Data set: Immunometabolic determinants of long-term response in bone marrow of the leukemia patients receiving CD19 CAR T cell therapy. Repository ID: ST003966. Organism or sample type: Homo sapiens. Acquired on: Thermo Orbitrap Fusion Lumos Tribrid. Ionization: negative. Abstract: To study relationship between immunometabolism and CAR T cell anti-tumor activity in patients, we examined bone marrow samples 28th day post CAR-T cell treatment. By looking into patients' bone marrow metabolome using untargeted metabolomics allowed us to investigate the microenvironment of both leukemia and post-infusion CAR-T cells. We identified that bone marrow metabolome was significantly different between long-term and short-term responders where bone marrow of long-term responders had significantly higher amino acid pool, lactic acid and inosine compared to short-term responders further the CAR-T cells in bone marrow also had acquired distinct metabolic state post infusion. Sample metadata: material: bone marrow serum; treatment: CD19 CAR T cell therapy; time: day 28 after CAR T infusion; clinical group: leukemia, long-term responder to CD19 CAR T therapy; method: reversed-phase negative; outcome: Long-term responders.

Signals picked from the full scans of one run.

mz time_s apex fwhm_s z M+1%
255.822 462 1.6e5 16 - -
622.324 462 1.9e5 3 - -
464.302 462 1.8e5 4 - -
160.842 464 1.7e5 18 - -
211.000 464 5.5e5 21 - -
229.874 464 1.9e5 28 - -
162.839 464 1.6e5 17 - -
257.004 465 4.4e5 125 - -
193.009 465 2.1e5 18 - -
159.103 465 1.8e5 3 - -
350.013 466 4.3e5 3 - -
481.244 466 3.8e5 3 - -
304.007 466 2.4e5 3 - -
339.984 466 2.1e5 2 - -
321.059 466 1.9e5 3 - -
295.060 466 1.9e5 2 - -
494.193 466 1.8e5 2 - -
229.145 466 1.5e5 13 - -
241.011 467 8.4e5 57 1 7
164.927 467 1.7e5 41 - -
135.006 467 1.6e5 23 - -
624.340 467 7.3e5 2 1 36
331.192 467 6.9e5 3 - -
397.179 467 3.6e5 3 - -
203.111 467 2.0e5 35 - -
345.155 467 1.5e5 4 - -
199.000 468 1.5e5 19 - -
600.286 468 2.7e5 3 - -
135.045 468 2.5e5 5 - -
680.681 468 1.6e5 27 1 67
629.355 469 4.7e5 2 - -
255.026 469 4.1e5 61 - -
405.192 469 4.1e5 2 - -
329.176 469 2.9e5 2 - -
228.161 472 8.9e5 2 - -
383.153 472 1.8e5 3 - -
389.091 472 2.6e5 3 - -
345.038 473 1.9e5 68 - -
479.229 474 1.9e5 2 - -
297.125 474 3.3e5 2 - -
285.124 474 2.4e5 2 - -
259.155 474 2.2e5 11 - -
488.193 475 2.3e5 2 - -
232.995 475 2.1e5 3 - -
505.266 475 1.9e5 2 - -
119.050 476 2.3e5 4 - -
476.183 477 8.6e5 3 1 25
467.192 477 1.7e5 2 - -
415.198 478 3.0e5 3 - -
211.098 479 4.7e5 5 - -
237.036 479 1.8e5 29 - -
129.936 479 1.6e5 8 - -
462.286 479 4.4e5 2 - -
242.944 479 2.3e5 81 - -
385.169 479 1.7e5 6 - -
231.006 480 4.5e5 9 - -
253.135 480 1.1e6 2 - -
176.998 480 5.6e5 17 - -
208.984 480 4.5e5 12 - -
297.125 480 3.9e5 2 - -
313.120 481 6.2e5 3 - -
235.020 481 1.9e5 58 - -
216.993 482 1.9e5 33 - -
455.173 482 1.8e5 3 - -
583.313 482 5.8e5 2 1 32
500.136 484 7.5e5 3 1 30
515.286 484 3.5e5 3 - -
775.680 485 5.4e5 3 - -
407.281 486 2.4e5 2 - -
606.329 486 8.2e5 3 - -
464.302 486 5.1e5 2 - -
223.098 487 3.9e5 2 - -
523.218 487 1.5e5 2 - -
313.120 488 7.3e5 2 - -
159.103 488 2.3e5 5 - -
417.213 488 1.9e5 4 - -
200.998 489 2.4e5 93 - -
377.044 489 2.1e5 40 - -
224.979 489 1.5e5 9 - -
565.302 490 5.0e5 4 1 45
273.171 490 1.8e5 5 - -
269.042 490 1.7e5 34 - -
132.991 491 1.9e5 85 - -
205.009 492 5.1e5 26 - -
681.347 492 3.0e5 3 - -
323.073 492 3.7e5 2 - -
303.027 492 3.5e5 67 - -
217.126 492 2.1e5 45 - -
247.020 492 1.9e5 62 - -
331.176 493 7.7e5 2 - -
225.150 493 7.7e5 3 - -
446.292 493 3.4e5 3 - -
610.360 494 6.7e5 2 - -
178.298 494 1.6e5 3 - -
624.340 494 1.2e6 3 1 34
561.201 494 1.7e5 12 - -
313.120 495 9.4e5 2 - -
261.153 495 2.4e5 40 - -
195.007 495 1.8e5 30 - -
627.376 496 4.7e5 3 1 47
224.563 496 3.0e5 36 - -
329.234 496 1.6e5 3 - -
190.993 496 3.6e5 65 - -
145.008 496 2.2e5 5 - -
431.229 497 2.8e5 4 - -
191.013 497 2.0e5 41 - -
192.989 498 1.1e6 47 - -
274.995 498 8.2e5 67 - -
180.989 498 7.6e5 30 - -
244.985 498 6.4e5 25 - -
564.227 498 6.0e5 2 - -
518.228 498 1.5e5 4 - -
185.003 499 3.4e5 31 - -
283.020 499 3.0e5 95 - -
551.017 499 1.6e5 6 - -
223.000 499 1.2e6 24 - -
516.294 499 8.6e5 2 - -
116.996 499 4.3e5 54 - -
641.355 499 2.1e5 2 - -
250.995 500 5.8e5 56 - -
287.032 500 4.6e5 34 - -
253.010 500 3.6e5 77 - -
233.004 500 3.3e5 106 - -
385.169 500 8.5e5 7 1 24
174.999 500 5.1e5 5 - -
164.997 500 3.4e5 75 - -
413.201 500 2.4e5 4 - -
317.043 500 1.7e5 31 - -
273.017 501 9.9e5 61 - -
526.248 501 3.6e5 9 1 38
195.103 502 1.0e6 2 - -
224.062 502 1.2e6 36 - -
528.264 503 3.0e5 6 - -
179.013 503 2.1e5 43 - -
378.984 503 1.7e5 10 - -
160.842 503 1.6e5 7 - -
405.265 505 9.4e5 2 - -
539.250 505 4.1e5 3 - -
241.145 505 3.1e5 4 - -
219.845 505 2.3e5 48 - -
553.033 505 1.8e5 28 - -
549.021 505 1.7e5 14 - -
585.040 505 1.5e5 18 - -
238.995 505 1.1e6 11 - -
260.997 505 8.1e5 7 - -
198.982 505 3.3e5 12 - -
634.334 505 3.1e5 56 - -
231.142 505 1.7e5 32 - -
557.007 505 1.7e5 8 - -
387.185 506 1.8e5 3 - -
571.023 506 1.7e5 31 - -
255.006 507 6.2e5 59 - -
130.993 507 5.3e5 8 - -
194.988 507 4.6e5 36 - -
229.874 507 1.8e5 33 - -
271.191 507 1.5e5 2 - -
273.080 508 2.3e5 4 - -
268.985 509 7.3e5 48 - -
154.993 509 4.4e5 48 - -
335.034 509 3.7e5 50 - -
608.319 509 3.6e5 48 - -
301.048 509 2.3e5 28 - -
197.003 509 6.6e5 30 - -
599.252 509 6.1e5 3 - -
507.329 509 5.0e5 63 - -
315.027 509 4.1e5 62 - -
234.983 509 2.2e5 29 - -
421.033 509 1.8e5 28 - -
631.024 509 1.8e5 15 - -
221.842 509 1.7e5 28 - -
186.999 510 8.3e5 44 - -
301.120 510 8.1e5 2 - -
499.291 510 5.5e5 2 - -
376.013 510 4.5e5 6 - -
212.997 510 4.3e5 42 - -
287.223 510 3.0e5 6 - -
157.087 510 3.0e5 6 - -
169.008 510 2.9e5 46 - -
202.994 510 6.8e5 39 - -
265.010 510 5.6e5 55 - -
299.187 510 4.7e5 5 - -
211.019 511 2.8e5 32 - -
207.005 512 4.2e5 42 - -
166.993 512 3.0e5 55 - -
260.979 512 3.0e5 31 - -
267.026 512 1.9e5 38 - -
303.007 513 8.9e5 57 - -
285.016 513 4.4e5 71 - -
284.980 513 3.9e5 19 - -
217.009 513 2.4e5 47 - -
181.008 513 1.8e5 14 - -
589.014 513 1.5e5 5 - -
306.983 514 2.5e5 11 - -
422.991 514 1.7e5 28 - -
272.980 514 1.5e5 43 - -
497.045 514 1.5e5 8 - -
220.984 515 1.1e6 9 - -
321.017 515 7.8e5 81 - -
248.979 515 4.0e5 10 - -
299.033 515 2.3e5 38 - -
